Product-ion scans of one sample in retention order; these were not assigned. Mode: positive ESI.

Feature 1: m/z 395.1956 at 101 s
128.0821 = 100; 129.0786 = 40; 197.1103 = 32; 230.1230 = 30; 275.1469 = 28; 86.0669 = 27; 116.0448 = 27; 120.0552 = 22; 233.1326 = 22; 84.0508 = 21; 132.0784 = 17; 110.0445 = 16; 136.0515 = 13; 257.1347 = 13; 231.1245 = 12; 311.1486 = 11; 70.0329 = 9; 187.1244 = 9; 215.1226 = 9; 212.1099 = 9; 187.0889 = 9; 169.1125 = 9; 211.1278 = 9; 84.0157 = 8; 156.0470 = 7; 164.0862 = 7; 286.1424 = 7; 229.1362 = 7

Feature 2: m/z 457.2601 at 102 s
245.0978 = 100; 129.0778 = 29; 229.1387 = 22; 86.0663 = 21; 70.0327 = 15; 246.1011 = 12; 211.1380 = 11; 185.1456 = 11; 215.1216 = 10; 110.0435 = 10; 136.0519 = 9; 261.1077 = 9; 203.0853 = 9; 84.0504 = 8; 187.1231 = 8; 201.1051 = 7; 187.0882 = 7; 197.1118 = 6; 244.1156 = 5; 120.0554 = 5; 199.0921 = 5; 155.0604 = 5; 130.0621 = 5; 227.0855 = 5; 116.0442 = 5; 183.1302 = 4; 215.0856 = 4; 156.0535 = 4

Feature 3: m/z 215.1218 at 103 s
144.0575 = 100; 70.0336 = 77; 169.0555 = 50; 72.0491 = 38; 84.0507 = 31; 129.0775 = 24; 143.0499 = 17; 156.0538 = 17; 157.0538 = 16; 185.0512 = 13; 110.0438 = 13; 168.0611 = 12; 86.0684 = 11; 120.0557 = 10; 130.0424 = 10; 84.0166 = 9; 130.0626 = 9; 189.0465 = 8; 131.0472 = 8; 141.0818 = 8; 154.0452 = 7; 116.0440 = 7; 91.0257 = 7; 140.0800 = 7; 113.0512 = 6; 159.0630 = 6; 167.0389 = 6; 172.0564 = 6

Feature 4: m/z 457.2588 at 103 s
245.0982 = 100; 129.0777 = 30; 86.0673 = 22; 229.1385 = 17; 70.0334 = 14; 211.1373 = 12; 110.0438 = 11; 261.1095 = 10; 203.0843 = 10; 246.1012 = 9; 185.1450 = 9; 187.1250 = 9; 136.0512 = 9; 84.0505 = 9; 201.1034 = 8; 215.1216 = 7; 120.0547 = 6; 183.1304 = 5; 187.0874 = 5; 197.1116 = 4; 244.1508 = 4; 217.1017 = 4; 358.1856 = 4; 147.0914 = 4; 130.0610 = 4; 157.0793 = 4; 148.0389 = 4; 244.1141 = 4

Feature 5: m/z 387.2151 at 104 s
129.0777 = 100; 229.1381 = 81; 86.0670 = 67; 84.0510 = 54; 230.1224 = 47; 70.0331 = 44; 130.0613 = 35; 217.1007 = 33; 183.1298 = 31; 110.0444 = 31; 175.0990 = 26; 215.1227 = 22; 112.0507 = 22; 132.0777 = 22; 143.0938 = 20; 307.1545 = 20; 120.0560 = 18; 147.0899 = 18; 136.0543 = 18; 126.0659 = 18; 127.0616 = 17; 274.1741 = 16; 173.0724 = 16; 288.1918 = 15; 155.0606 = 15; 355.1804 = 15; 115.0606 = 14; 102.0274 = 13

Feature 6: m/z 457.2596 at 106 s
245.0981 = 100; 129.0772 = 32; 86.0667 = 19; 229.1384 = 19; 211.1366 = 16; 246.1005 = 14; 70.0331 = 13; 110.0443 = 12; 185.1454 = 11; 203.0835 = 10; 136.0520 = 9; 84.0512 = 9; 187.1248 = 8; 215.1230 = 7; 116.0441 = 7; 183.1294 = 6; 261.1082 = 6; 187.0875 = 6; 197.1098 = 5; 166.0671 = 5; 112.0593 = 5; 201.1043 = 5; 120.0554 = 5; 143.0941 = 5; 147.0897 = 4; 130.0616 = 4; 72.0488 = 4; 199.0908 = 4

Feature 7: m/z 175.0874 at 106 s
86.0668 = 100; 130.0408 = 17; 69.0388 = 16; 158.0378 = 7; 87.0712 = 6; 132.0209 = 4

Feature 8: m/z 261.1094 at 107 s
120.0548 = 100; 107.0222 = 52; 136.0516 = 45; 70.0329 = 40; 84.0512 = 29; 170.0399 = 25; 188.0508 = 23; 154.0514 = 21; 116.0447 = 21; 129.0783 = 21; 86.0665 = 19; 155.0587 = 15; 146.0366 = 14; 227.0897 = 13; 72.0486 = 12; 103.0255 = 11; 130.0407 = 11; 261.1094 = 10; 84.0142 = 9; 130.0609 = 9; 91.0255 = 9; 114.0638 = 9; 119.0220 = 9; 95.0317 = 9; 175.0970 = 8; 110.0420 = 8; 98.0321 = 7; 132.0564 = 7

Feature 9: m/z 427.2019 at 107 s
343.1555 = 100; 216.1057 = 94; 150.0687 = 74; 203.0850 = 66; 217.1027 = 48; 129.0778 = 47; 314.1593 = 38; 86.0666 = 36; 198.0942 = 34; 391.1767 = 30; 70.0334 = 26; 229.1380 = 26; 344.1591 = 25; 373.1666 = 25; 110.0439 = 23; 244.0811 = 23; 183.1308 = 23; 84.0504 = 20; 166.0658 = 20; 120.0548 = 20; 182.0976 = 18; 180.0826 = 18; 127.0617 = 17; 136.0512 = 17; 211.1254 = 16; 199.1612 = 13; 265.1416 = 11; 292.1084 = 10

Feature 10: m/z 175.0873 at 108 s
86.0668 = 100; 69.0374 = 22; 130.0405 = 21; 87.0708 = 5; 132.0775 = 5

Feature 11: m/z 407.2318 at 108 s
230.1227 = 100; 323.1857 = 89; 164.0856 = 46; 212.1104 = 43; 371.2092 = 32; 196.1142 = 30; 129.0777 = 20; 353.1978 = 18; 86.0669 = 17; 194.0990 = 15; 324.1901 = 15; 210.0944 = 13; 231.1253 = 11; 245.1721 = 10; 84.0511 = 9; 389.2191 = 8; 258.1206 = 8; 168.0819 = 7; 200.1099 = 7; 128.0824 = 7; 213.1116 = 6; 96.0154 = 6; 120.0546 = 6; 277.1776 = 6; 132.0771 = 6; 325.1996 = 6; 165.0900 = 6; 144.0420 = 5

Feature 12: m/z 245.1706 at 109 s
86.0669 = 100; 84.0144 = 44; 129.0781 = 29; 130.0409 = 28; 84.0508 = 28; 110.0434 = 15; 129.0419 = 11; 197.1103 = 9; 91.0252 = 7; 181.0786 = 6; 69.0374 = 6; 120.0549 = 6; 131.0435 = 5; 98.0315 = 4; 243.0986 = 4; 153.9716 = 4; 156.0594 = 4; 70.0337 = 4; 141.0804 = 3; 85.0166 = 3; 160.0740 = 3; 132.0752 = 3; 209.0741 = 3; 203.0614 = 3; 105.0416 = 3

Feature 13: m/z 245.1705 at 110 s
86.0669 = 100; 84.0151 = 62; 130.0400 = 37; 84.0509 = 33; 129.0766 = 19; 110.0453 = 16; 197.1095 = 16; 120.0574 = 12; 132.0759 = 11; 70.0334 = 11; 129.0424 = 9; 181.0782 = 9; 87.0704 = 7; 156.0579 = 7; 171.9845 = 7; 131.0439 = 7; 72.0502 = 6; 125.0467 = 5; 105.0414 = 5; 169.1112 = 5; 85.0155 = 5; 103.0269 = 4; 144.0567 = 4; 166.9951 = 4; 158.0368 = 4; 69.0363 = 4; 153.1169 = 4; 181.1129 = 4

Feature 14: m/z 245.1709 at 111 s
86.0668 = 100; 84.0143 = 45; 84.0510 = 30; 130.0402 = 29; 129.0773 = 22; 197.1092 = 15; 70.0322 = 11; 120.0546 = 10; 110.0438 = 10; 87.0694 = 7; 132.0766 = 7; 181.0790 = 7; 130.0632 = 6; 69.0385 = 5; 171.9854 = 5; 134.0378 = 4; 159.0697 = 4; 102.0282 = 4; 228.0833 = 4; 170.0457 = 4; 102.0643 = 3; 156.0579 = 3; 103.0267 = 3

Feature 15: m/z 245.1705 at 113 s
86.0667 = 100; 84.0143 = 38; 130.0412 = 34; 84.0508 = 30; 129.0768 = 21; 110.0439 = 13; 197.1106 = 10; 120.0548 = 10; 70.0332 = 9; 69.0379 = 8; 132.0771 = 8; 129.0401 = 8; 87.0703 = 6; 105.0424 = 6; 116.0449 = 4; 103.0262 = 4; 106.0423 = 4; 85.0540 = 4; 160.0742 = 3; 171.9827 = 3; 132.0561 = 3; 72.0492 = 3; 159.0703 = 3; 125.0450 = 3; 169.0721 = 3

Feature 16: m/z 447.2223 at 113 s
183.1292 = 100; 229.1373 = 74; 129.0774 = 69; 110.0442 = 68; 211.1264 = 52; 70.0330 = 48; 86.0672 = 47; 285.0079 = 45; 254.0878 = 35; 318.0522 = 31; 155.9895 = 31; 323.1720 = 28; 84.0505 = 24; 173.1077 = 24; 265.1396 = 24; 351.1670 = 23; 381.1490 = 22; 444.2803 = 22; 252.0954 = 22; 245.0980 = 22; 217.1002 = 18; 215.1225 = 17; 279.1206 = 17; 445.2375 = 16; 184.1332 = 15; 108.0175 = 15; 130.0606 = 15; 185.1469 = 15

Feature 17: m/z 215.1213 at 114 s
169.0546 = 100; 70.0327 = 54; 84.0509 = 39; 110.0437 = 26; 167.0512 = 20; 72.0505 = 18; 144.0578 = 18; 157.0547 = 17; 170.0576 = 15; 142.0436 = 13; 170.0395 = 11; 129.0759 = 10; 213.0463 = 10; 143.0487 = 9; 86.0675 = 8; 171.0351 = 8; 168.0567 = 8; 168.0913 = 8; 83.0303 = 7; 96.0160 = 7; 116.0305 = 7; 175.0971 = 6; 91.0264 = 6; 132.0549 = 6; 130.0404 = 6; 159.0699 = 6; 105.0432 = 6; 135.0623 = 6

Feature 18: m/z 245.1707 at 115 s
86.0667 = 100; 84.0143 = 35; 84.0506 = 35; 130.0415 = 31; 129.0778 = 21; 197.1105 = 17; 120.0540 = 13; 132.0776 = 11; 110.0465 = 11; 70.0329 = 11; 69.0387 = 9; 136.0379 = 8; 105.0416 = 8; 91.0250 = 7; 169.1123 = 7; 131.0442 = 6; 144.0569 = 6; 129.0412 = 6; 121.0395 = 5; 87.0726 = 5; 130.0623 = 5; 171.9844 = 5; 139.0636 = 5; 141.0769 = 5; 102.0626 = 4; 143.0502 = 4; 153.9736 = 4; 147.0873 = 4

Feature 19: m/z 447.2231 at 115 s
183.1295 = 100; 229.1375 = 51; 110.0448 = 46; 285.0071 = 45; 129.0774 = 42; 211.1271 = 39; 70.0331 = 38; 155.9888 = 37; 254.0888 = 35; 86.0667 = 34; 84.0512 = 24; 318.0510 = 22; 381.1425 = 22; 252.0941 = 22; 245.0975 = 19; 351.1695 = 19; 265.1421 = 19; 444.2825 = 17; 215.1217 = 16; 217.1009 = 16; 269.1347 = 15; 279.1231 = 15; 323.1764 = 15; 201.1042 = 15; 147.0900 = 14; 445.2313 = 14; 187.0886 = 14; 185.1454 = 14

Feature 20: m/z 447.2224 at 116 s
183.1288 = 100; 129.0777 = 56; 285.0079 = 54; 110.0445 = 46; 229.1385 = 37; 155.9893 = 36; 70.0333 = 35; 211.1261 = 35; 254.0880 = 34; 86.0664 = 26; 323.1727 = 24; 252.0937 = 21; 287.0049 = 20; 318.0524 = 17; 245.0982 = 17; 351.1687 = 16; 445.2314 = 16; 108.0176 = 16; 447.2229 = 16; 217.1019 = 15; 195.0683 = 14; 444.2815 = 14; 381.1457 = 14; 84.0512 = 14; 173.1080 = 14; 187.0896 = 13; 201.1045 = 13; 221.1126 = 12

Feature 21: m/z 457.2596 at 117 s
245.0980 = 100; 211.1375 = 42; 129.0776 = 29; 229.1383 = 24; 86.0667 = 15; 70.0332 = 15; 185.1444 = 14; 84.0508 = 14; 203.0849 = 12; 246.1029 = 10; 455.2528 = 8; 215.1219 = 8; 239.1353 = 7; 183.1292 = 7; 116.0445 = 6; 110.0438 = 6; 136.0513 = 6; 112.0593 = 5; 227.0872 = 5; 230.0993 = 5; 244.1518 = 5; 201.1062 = 5; 175.0993 = 5; 212.1407 = 4; 283.1219 = 4; 148.0362 = 4; 187.1247 = 4; 173.1088 = 4

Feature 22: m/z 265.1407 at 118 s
120.0551 = 100; 72.0490 = 30; 166.0657 = 12; 103.0267 = 10; 70.0333 = 9; 116.0444 = 8; 121.0580 = 7; 110.0450 = 4; 84.0505 = 4; 91.0258 = 3

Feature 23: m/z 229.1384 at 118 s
212.0203 = 100; 70.0327 = 98; 86.0666 = 70; 84.0508 = 60; 129.0773 = 53; 158.0049 = 52; 72.0487 = 47; 116.0445 = 46; 158.0750 = 44; 137.0842 = 43; 163.1003 = 37; 171.9843 = 33; 153.9729 = 31; 108.0183 = 29; 168.0589 = 28; 161.0868 = 28; 191.0991 = 28; 125.0468 = 27; 143.0503 = 27; 149.0856 = 26; 156.0581 = 15; 213.0238 = 14; 110.0439 = 13; 120.0550 = 13; 71.0365 = 12; 136.0752 = 12; 186.0390 = 11; 181.0763 = 11

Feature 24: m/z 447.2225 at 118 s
183.1295 = 100; 129.0774 = 55; 229.1382 = 53; 110.0443 = 48; 285.0075 = 40; 155.9893 = 39; 70.0335 = 36; 211.1273 = 35; 254.0877 = 34; 323.1732 = 30; 252.0945 = 29; 381.1443 = 19; 184.1321 = 19; 318.0527 = 18; 351.1667 = 18; 86.0663 = 18; 201.1068 = 15; 287.0072 = 14; 444.2831 = 14; 445.2315 = 14; 167.0715 = 14; 224.0971 = 13; 217.1013 = 12; 230.1428 = 12; 267.0953 = 11; 245.0975 = 11; 187.0870 = 11; 215.1218 = 11

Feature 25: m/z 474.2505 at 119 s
129.0777 = 100; 86.0670 = 70; 229.1011 = 59; 84.0508 = 40; 187.0515 = 40; 229.1385 = 37; 183.0934 = 37; 171.0922 = 33; 187.0884 = 32; 244.0784 = 30; 201.1048 = 26; 228.1185 = 24; 215.1226 = 21; 102.0263 = 21; 115.0233 = 20; 110.0438 = 19; 136.0509 = 18; 159.0540 = 18; 72.0489 = 17; 376.1784 = 17; 215.0829 = 16; 130.0250 = 15; 70.0326 = 15; 329.1722 = 14; 247.1146 = 14; 216.0829 = 13; 118.0601 = 13; 84.0137 = 13

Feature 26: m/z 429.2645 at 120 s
203.0844 = 100; 216.1059 = 27; 343.1558 = 22; 86.0668 = 22; 150.0690 = 19; 199.1630 = 19; 217.1020 = 18; 129.0777 = 18; 70.0333 = 16; 120.0551 = 14; 204.0883 = 11; 198.0937 = 11; 166.0646 = 10; 229.1387 = 10; 116.0443 = 9; 391.1801 = 9; 314.1594 = 8; 110.0439 = 8; 182.0979 = 7; 373.1660 = 7; 84.0511 = 7; 244.0816 = 6; 344.1610 = 6; 183.1292 = 6; 180.0830 = 6; 292.1053 = 5; 136.0517 = 5; 215.1221 = 4

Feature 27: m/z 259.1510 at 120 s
84.0513 = 100; 120.0551 = 73; 129.0776 = 63; 170.0405 = 37; 70.0329 = 29; 130.0612 = 27; 86.0666 = 27; 110.0459 = 19; 116.0444 = 17; 188.0513 = 16; 103.0271 = 14; 130.0421 = 13; 197.1096 = 12; 136.0508 = 11; 112.0593 = 11; 84.0143 = 11; 132.0769 = 9; 147.0894 = 9; 175.0988 = 8; 72.0491 = 8; 91.0253 = 8; 85.0548 = 8; 159.0699 = 7; 146.0363 = 7; 95.0304 = 7; 182.0645 = 7; 259.1516 = 6; 241.0820 = 6

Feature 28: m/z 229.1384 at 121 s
70.0335 = 100; 212.0208 = 77; 86.0667 = 55; 72.0488 = 52; 84.0504 = 44; 158.0056 = 44; 149.0840 = 35; 129.0778 = 34; 116.0440 = 32; 108.0178 = 23; 171.9861 = 21; 163.1021 = 17; 153.9737 = 17; 137.0816 = 16; 213.0231 = 15; 125.0452 = 15; 191.1008 = 15; 110.0451 = 15; 209.1110 = 12; 136.0736 = 10; 112.0596 = 9; 156.0588 = 9; 153.0794 = 8; 158.0756 = 8; 161.0859 = 8; 181.0794 = 8; 91.0240 = 8; 84.0151 = 7

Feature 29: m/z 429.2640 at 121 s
203.0845 = 100; 86.0667 = 23; 343.1552 = 23; 216.1062 = 22; 129.0774 = 20; 150.0690 = 17; 199.1625 = 17; 70.0333 = 15; 217.1027 = 13; 229.1378 = 11; 166.0650 = 11; 204.0873 = 10; 84.0505 = 8; 120.0547 = 8; 116.0446 = 8; 110.0443 = 8; 198.0936 = 6; 314.1598 = 6; 215.1207 = 6; 180.0828 = 5; 244.0814 = 5; 183.1295 = 5; 391.1757 = 5; 182.0981 = 4; 136.0518 = 4; 72.0490 = 4; 344.1561 = 4; 130.0613 = 4

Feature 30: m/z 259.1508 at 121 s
84.0506 = 100; 120.0550 = 63; 129.0771 = 54; 130.0618 = 42; 86.0668 = 31; 170.0387 = 28; 116.0430 = 19; 110.0439 = 17; 70.0335 = 15; 103.0266 = 13; 142.0403 = 11; 130.0400 = 11; 147.0891 = 10; 259.1497 = 8; 132.0780 = 7; 197.1101 = 7; 171.0442 = 7; 175.0965 = 7; 91.0248 = 6; 85.0367 = 6; 112.0583 = 6; 84.0133 = 6; 159.0699 = 5; 115.0620 = 5; 144.0558 = 5; 72.0491 = 5; 188.0511 = 5; 137.0813 = 5

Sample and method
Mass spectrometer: impact HD
Preparation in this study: Culture on ISP2 agar 4 days, extracted with 50% MeOH/water, freeze-dried and resuspended; UltiMate 3000 UPLC, Kinetex 1.7 um C18 column, Bruker Maxis Impact Q-TOF, ESI positive.
Study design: Amycolatopsis sp. AA4 was grown on ISP2 agar and extracted to profile its metabolites by LC-MS/MS. Culture extracts are run alongside uninoculated medium controls, analysis blanks and pooled QC samples.
Medium: ISP2 agar
Extract: 50% methanol in water
Method: C18 reversed phase, positive ESI, Q-TOF (impact HD)
Run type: medium control
Dataset: Amycolatopsis sp AA4 - small dataset
